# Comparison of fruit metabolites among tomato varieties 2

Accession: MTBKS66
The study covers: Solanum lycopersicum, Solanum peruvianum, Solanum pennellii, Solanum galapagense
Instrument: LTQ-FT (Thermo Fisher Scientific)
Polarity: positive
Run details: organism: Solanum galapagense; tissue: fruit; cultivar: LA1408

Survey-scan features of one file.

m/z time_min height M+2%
404.205 33.98 2.5e4 -
387.179 34.01 7.2e4 -
142.098 34.01 3.8e4 -
266.230 34.01 3.0e4 -
249.203 34.01 2.1e4 -
540.604 34.01 1.5e4 -
207.159 34.01 8.7e3 -
280.248 34.04 3.6e4 -
381.036 34.04 2.5e4 -
1103.702 34.04 1.4e4 -
1123.643 34.04 8.2e3 -
540.623 34.04 7.9e3 -
379.044 34.04 6.2e3 -
236.186 34.04 6.0e3 -
327.335 34.06 4.3e4 -
575.537 34.06 2.2e4 -
713.497 34.06 1.7e4 -
610.305 34.06 6.6e3 -
435.246 34.06 6.0e3 -
404.207 34.09 7.5e4 -
811.311 34.09 4.1e4 -
336.275 34.09 1.6e4 -
995.458 34.12 9.0e4 -
790.381 34.12 6.9e4 -
762.213 34.12 6.1e4 100
294.264 34.12 5.4e4 -
280.248 34.12 4.3e4 -
287.162 34.12 2.6e4 -
273.076 34.12 1.7e4 -
285.134 34.12 1.7e4 -
621.355 34.12 1.5e4 -
1168.747 34.12 1.4e4 -
376.046 34.12 1.4e4 -
387.185 34.12 1.3e4 -
350.291 34.12 1.2e4 -
380.017 34.12 6.6e3 -
271.189 34.14 6.9e4 -
425.137 34.14 1.6e4 -
766.207 34.14 1.6e4 -
266.236 34.14 1.2e4 -
249.209 34.14 1.2e4 -
810.452 34.14 8.1e3 -
271.188 34.20 7.5e4 -
759.591 34.20 9.2e3 -
380.041 34.20 8.3e3 -
783.591 34.22 1.2e4 -
609.310 34.22 6.4e3 -
541.282 34.25 3.5e4 -
540.605 34.25 1.9e4 -
309.998 34.28 1.7e4 -
470.357 34.28 1.4e4 -
814.560 34.28 1.4e4 -
780.573 34.28 7.5e3 -
381.036 34.31 2.6e4 -
239.212 34.31 1.4e4 -
780.520 34.31 7.3e3 -
782.553 34.36 3.8e4 -
609.240 34.39 1.1e4 -
861.360 34.41 7.4e4 -
435.251 34.41 3.3e4 -
308.001 34.41 2.6e4 -
382.029 34.44 1.9e4 -
435.245 34.44 1.8e4 -
785.571 34.44 1.2e4 -
294.112 34.47 9.5e4 -
1125.684 34.47 1.6e4 -
810.879 34.47 1.5e4 -
861.339 34.49 2.3e4 -
814.561 34.52 2.1e4 -
1123.641 34.55 1.2e4 -
249.206 34.58 5.4e4 -
788.545 34.58 1.7e4 -
309.998 34.60 1.5e4 -
294.264 34.60 1.4e4 -
377.041 34.63 8.7e4 -
271.188 34.65 1.5e4 -
781.539 34.65 1.1e4 -
280.248 34.65 1.0e4 -
1101.663 34.65 9.1e3 -
758.599 34.65 7.0e3 -
266.233 34.68 7.6e4 -
476.278 34.70 5.4e4 -
253.089 34.73 9.1e3 -
249.208 34.73 8.3e3 -
810.950 34.73 6.5e3 -
609.292 34.75 4.3e4 -
540.604 34.75 1.8e4 -
224.186 34.75 1.1e4 -
142.098 34.78 4.3e4 -
811.401 34.78 1.5e4 -
1141.659 34.81 9.9e3 -
784.558 34.81 6.0e3 -
382.030 34.83 1.8e4 -
267.236 34.83 9.7e3 -
1118.690 34.83 7.6e3 -
353.353 34.89 2.5e4 -
198.185 34.89 1.3e4 -
780.573 34.89 8.7e3 -
376.022 34.92 7.0e3 -
1139.616 34.94 7.2e3 -
